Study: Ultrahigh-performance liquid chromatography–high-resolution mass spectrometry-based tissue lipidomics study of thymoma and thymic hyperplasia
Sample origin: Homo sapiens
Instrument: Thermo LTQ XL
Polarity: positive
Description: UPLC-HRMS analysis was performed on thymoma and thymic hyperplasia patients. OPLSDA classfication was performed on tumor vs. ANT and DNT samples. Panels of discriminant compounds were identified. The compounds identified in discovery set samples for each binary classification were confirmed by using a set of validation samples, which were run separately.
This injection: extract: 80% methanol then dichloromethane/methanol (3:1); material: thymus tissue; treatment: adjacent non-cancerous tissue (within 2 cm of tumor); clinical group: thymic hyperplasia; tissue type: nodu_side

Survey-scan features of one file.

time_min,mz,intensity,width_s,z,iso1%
0.88,408.332,5.1e4,6,2,38
0.88,702.534,3.6e4,7,1,35
0.88,371.362,1.6e4,10,-,-
0.88,423.305,9.8e3,22,-,-
0.88,427.389,9.1e3,9,-,-
0.88,480.156,8.1e3,6,-,-
0.88,664.428,7.6e3,6,-,-
0.90,399.394,5.5e4,6,1,21
0.90,614.483,5.4e4,7,1,41
0.90,336.326,5.3e4,7,1,24
0.90,658.509,4.4e4,7,1,43
0.90,116.143,2.9e4,25,-,-
0.90,286.311,2.5e4,7,-,-
0.90,620.403,8.3e3,6,-,-
0.91,570.457,6.1e4,7,1,23
0.91,278.248,4.8e4,6,1,12
0.91,326.306,1.7e4,7,-,-
0.91,353.352,1.7e4,5,-,-
0.91,436.341,1.7e4,17,-,-
0.91,457.435,1.6e4,11,-,-
0.91,583.413,1.4e4,8,1,57
0.91,312.326,9.9e3,7,-,-
0.91,295.275,8.6e3,5,-,-
0.91,654.331,8.1e3,5,-,-
0.93,103.123,1.8e4,23,-,-
0.93,408.367,1.8e4,6,-,-
0.93,374.303,1.6e4,7,-,-
0.93,452.393,1.2e4,5,-,-
0.93,530.322,6.8e3,7,-,-
0.93,429.391,6.8e3,20,-,-
0.94,578.498,6.8e4,6,1,27
0.94,482.405,5.7e4,6,1,15
0.94,534.472,3.8e4,7,1,23
0.94,508.436,3.8e4,5,1,25
0.94,232.206,2.9e4,5,-,-
0.94,254.248,2.8e4,6,-,-
0.94,364.342,2.0e4,6,-,-
0.94,534.450,1.9e4,6,1,39
0.94,299.306,1.0e4,8,-,-
0.94,429.419,9.6e3,5,-,-
0.94,671.460,7.4e3,4,-,-
0.94,309.327,6.5e3,5,-,-
0.96,454.292,3.0e4,6,-,-
0.96,485.359,2.9e4,7,1,23
0.96,268.300,1.2e4,8,-,-
0.96,319.284,1.2e4,6,-,-
0.96,256.300,9.7e3,9,-,-
0.96,447.347,8.8e3,6,-,-
0.96,892.657,8.3e3,5,-,-
0.96,597.751,8.0e3,5,3,90
0.96,388.393,6.7e3,25,-,-
0.96,641.779,6.3e3,5,-,-
0.97,312.363,5.6e4,6,1,14
0.97,438.378,4.7e4,9,1,19
0.97,480.308,4.5e4,7,1,20
0.97,292.285,3.8e4,7,-,-
0.97,490.446,3.3e4,7,1,27
0.97,446.419,3.2e4,7,1,23
0.97,427.356,2.6e4,6,-,-
0.97,445.367,2.4e4,9,1,28
0.97,339.345,1.5e4,42,-,-
0.97,804.602,1.3e4,7,-,-
0.97,848.628,1.1e4,5,-,-
0.97,887.607,8.3e3,5,2,72
0.97,328.320,7.9e3,8,-,-
0.97,909.622,7.8e3,4,2,79
0.99,583.322,1.6e4,5,-,-
0.99,351.323,1.1e4,5,-,-
0.99,612.426,8.5e3,5,3,66
0.99,553.724,8.5e3,8,3,78
0.99,568.399,6.9e3,9,3,103
1.01,394.352,3.7e4,8,1,20
1.01,601.334,1.8e4,6,-,-
1.01,364.215,1.7e4,8,-,-
1.01,618.360,1.3e4,6,-,-
1.01,843.581,8.8e3,7,2,88
1.01,865.593,7.2e3,4,-,-
1.02,302.246,3.2e4,7,-,-
1.02,716.550,2.0e4,7,1,42
1.02,526.313,2.0e4,16,1,34
1.02,755.529,1.6e4,7,2,89
1.02,456.288,1.1e4,8,-,-
1.02,821.568,1.0e4,7,2,107
1.02,263.237,8.2e3,7,-,-
1.02,506.359,7.3e3,13,-,-
1.02,530.210,7.0e3,7,-,-
1.02,470.341,6.8e3,6,-,-
1.04,350.327,5.9e4,8,1,10
1.04,232.173,5.2e4,6,1,7
1.04,617.597,2.6e4,9,1,48
1.04,672.524,2.2e4,7,1,37
1.04,482.359,2.0e4,7,-,-
1.04,314.342,1.6e4,7,-,-
1.04,760.576,1.5e4,7,1,40
1.04,408.292,1.2e4,5,-,-
1.04,777.543,1.1e4,8,2,110
1.04,330.300,9.9e3,5,-,-
1.04,799.555,8.6e3,8,2,144
1.04,442.346,7.4e3,8,-,-
1.04,488.394,7.0e3,16,-,-
1.05,464.313,3.2e4,9,1,17
1.05,628.498,3.2e4,5,1,27
1.05,371.363,2.6e4,6,1,17
1.05,689.490,2.4e4,6,2,51
1.05,733.516,1.9e4,7,2,102
1.05,325.321,1.4e4,9,-,-
1.05,306.300,1.1e4,6,-,-
1.05,270.280,9.6e3,8,-,-
1.05,318.219,8.6e3,9,-,-
1.05,376.318,8.6e3,10,-,-
1.07,399.394,3.4e4,6,1,14
1.07,584.472,3.2e4,6,1,31
1.07,428.373,2.8e4,6,1,22
1.07,667.477,2.5e4,5,2,62
1.07,711.503,2.4e4,7,2,80
1.07,645.464,1.8e4,6,2,63
1.07,284.331,1.4e4,9,-,-
1.07,508.374,9.5e3,7,-,-
1.07,876.586,8.5e3,6,2,88
1.07,200.166,7.3e3,12,-,-
1.07,920.613,7.0e3,7,2,94
1.07,116.107,6.7e3,22,-,-
1.09,540.446,2.9e4,6,1,19
1.09,115.123,2.3e4,17,-,-
1.09,623.451,1.8e4,5,2,69
1.09,382.331,1.2e4,36,1,26
1.09,601.439,1.2e4,6,2,59
1.09,269.227,1.2e4,4,-,-
1.09,854.573,7.4e3,6,2,145
1.10,535.518,2.5e4,4,1,38
1.10,411.394,7.0e3,8,-,-
1.10,832.560,6.4e3,7,2,85
1.12,511.518,2.6e4,4,-,-
1.12,496.419,2.0e4,8,1,22
1.12,579.426,1.3e4,5,-,-
1.14,568.427,5.7e4,7,1,37
1.14,452.394,2.0e4,9,1,19
1.14,462.393,1.6e4,7,1,25
1.14,273.290,1.2e4,6,-,-
1.15,563.584,9.7e3,11,1,38
1.15,282.293,8.8e3,12,-,-
1.15,584.421,7.1e3,11,-,-
1.15,788.535,7.0e3,7,2,76
1.17,366.231,5.2e4,14,-,-
1.17,444.362,1.6e4,16,-,-
1.17,567.419,1.5e4,10,-,-
1.17,282.291,1.4e4,11,-,-
1.17,282.269,1.2e4,14,-,-
1.17,551.423,1.2e4,6,-,-
1.17,282.263,1.1e4,12,-,-
1.17,813.498,9.3e3,8,-,-
1.17,438.239,8.9e3,10,-,-
1.17,282.257,8.5e3,9,-,-
1.17,282.298,8.2e3,10,-,-
1.17,229.199,8.1e3,11,-,-
1.17,811.052,8.0e3,7,-,-
1.17,350.254,7.3e3,13,-,-
1.17,679.519,7.1e3,9,-,-
1.17,282.303,6.9e3,10,-,-
1.17,833.565,6.3e3,3,-,-
1.19,623.529,5.3e4,7,1,23
1.19,665.576,3.6e4,8,1,42
1.19,647.502,3.5e4,8,1,32
1.19,327.337,2.9e4,11,1,20
1.19,549.408,1.9e4,8,1,41
1.19,408.368,1.6e4,7,-,-
1.19,564.541,1.5e4,6,-,-
1.19,412.378,1.4e4,34,1,28
1.19,566.411,1.4e4,7,-,-
1.19,631.524,1.3e4,9,1,62
1.19,864.297,9.9e3,5,-,-
1.19,912.796,8.3e3,9,1,86
1.19,410.245,6.7e3,12,-,-
1.19,651.524,6.6e3,9,-,-
1.19,785.504,6.5e3,10,-,-
1.19,452.313,6.2e3,9,-,-
1.20,585.532,4.4e4,8,1,30
1.20,105.042,4.2e4,7,-,-
1.20,928.774,1.4e4,7,1,55
1.20,320.235,1.1e4,11,-,-
1.20,424.281,1.1e4,7,-,-
1.20,338.330,7.9e3,8,-,-
1.20,288.287,7.2e3,8,-,-
1.20,723.159,7.2e3,6,2,127
1.20,667.598,6.9e3,7,1,68
1.22,408.308,4.6e4,7,1,21
1.22,917.784,3.9e4,7,1,51
1.22,620.616,3.0e4,11,1,24
1.22,532.226,1.6e4,13,1,20
1.22,386.326,1.1e4,7,-,-
1.22,913.752,1.1e4,7,1,59
1.22,622.103,1.1e4,6,3,73
1.22,1198.026,1.0e4,6,1,103
1.22,607.095,9.2e3,10,-,-
1.22,682.518,8.2e3,7,-,-
1.22,918.744,8.1e3,6,1,63
1.22,967.661,7.7e3,6,2,61
1.22,429.385,6.8e3,18,-,-
1.22,636.444,6.5e3,12,3,100
1.22,459.308,6.5e3,13,-,-
